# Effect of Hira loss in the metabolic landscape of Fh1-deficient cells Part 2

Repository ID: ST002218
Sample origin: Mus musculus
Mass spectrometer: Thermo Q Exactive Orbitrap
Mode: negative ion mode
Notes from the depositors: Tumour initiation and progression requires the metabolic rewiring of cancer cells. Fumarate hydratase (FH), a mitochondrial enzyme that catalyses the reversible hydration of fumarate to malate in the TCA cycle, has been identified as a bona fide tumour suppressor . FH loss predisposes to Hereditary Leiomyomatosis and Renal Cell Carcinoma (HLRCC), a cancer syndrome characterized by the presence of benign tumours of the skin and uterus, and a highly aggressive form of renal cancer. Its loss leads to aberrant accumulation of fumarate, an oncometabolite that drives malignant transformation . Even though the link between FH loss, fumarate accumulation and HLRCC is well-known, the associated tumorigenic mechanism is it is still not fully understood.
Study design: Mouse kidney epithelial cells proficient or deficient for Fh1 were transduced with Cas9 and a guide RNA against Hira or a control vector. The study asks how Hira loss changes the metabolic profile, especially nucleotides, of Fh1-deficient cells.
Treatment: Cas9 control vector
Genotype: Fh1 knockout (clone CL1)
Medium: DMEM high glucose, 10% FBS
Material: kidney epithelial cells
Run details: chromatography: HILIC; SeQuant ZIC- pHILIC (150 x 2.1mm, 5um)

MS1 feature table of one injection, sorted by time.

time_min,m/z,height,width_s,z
11.27,449.108,2.2e5,21,-
11.27,315.097,1.5e5,7,-
11.27,239.060,1.4e5,45,-
11.27,610.192,1.0e5,12,-
11.27,135.030,8.2e4,9,-
11.27,245.056,8.1e4,11,-
11.27,131.071,7.5e4,16,-
11.29,101.024,6.0e5,9,-
11.29,272.054,1.6e5,10,-
11.29,133.027,9.8e4,9,-
11.29,570.173,8.9e4,16,-
11.31,209.013,1.4e5,7,-
11.33,524.176,3.7e5,20,1
11.33,423.031,2.4e5,20,-
11.33,83.014,7.7e4,43,-
11.35,343.091,3.3e5,9,-
11.35,143.035,2.8e5,27,-
11.35,707.242,2.6e5,19,1
11.35,474.147,2.5e5,13,-
11.35,113.025,2.0e5,68,-
11.35,119.035,1.4e5,48,-
11.35,196.073,1.2e5,9,-
11.35,468.130,1.2e5,13,-
11.35,694.191,1.2e5,26,-
11.35,213.017,9.7e4,11,-
11.35,221.067,9.1e4,10,-
11.35,456.105,8.9e4,6,-
11.35,137.001,8.5e4,11,-
11.37,101.024,8.2e5,35,-
11.37,174.041,7.8e5,8,-
11.37,80.965,4.2e5,55,-
11.37,71.014,1.4e5,38,-
11.37,580.123,1.4e5,8,-
11.37,97.030,1.1e5,30,-
11.37,306.021,1.1e5,15,-
11.37,170.082,7.9e4,33,-
11.37,100.004,7.8e4,33,-
11.39,98.025,8.4e5,96,-
11.39,96.009,4.8e5,386,-
11.39,118.051,4.3e5,13,-
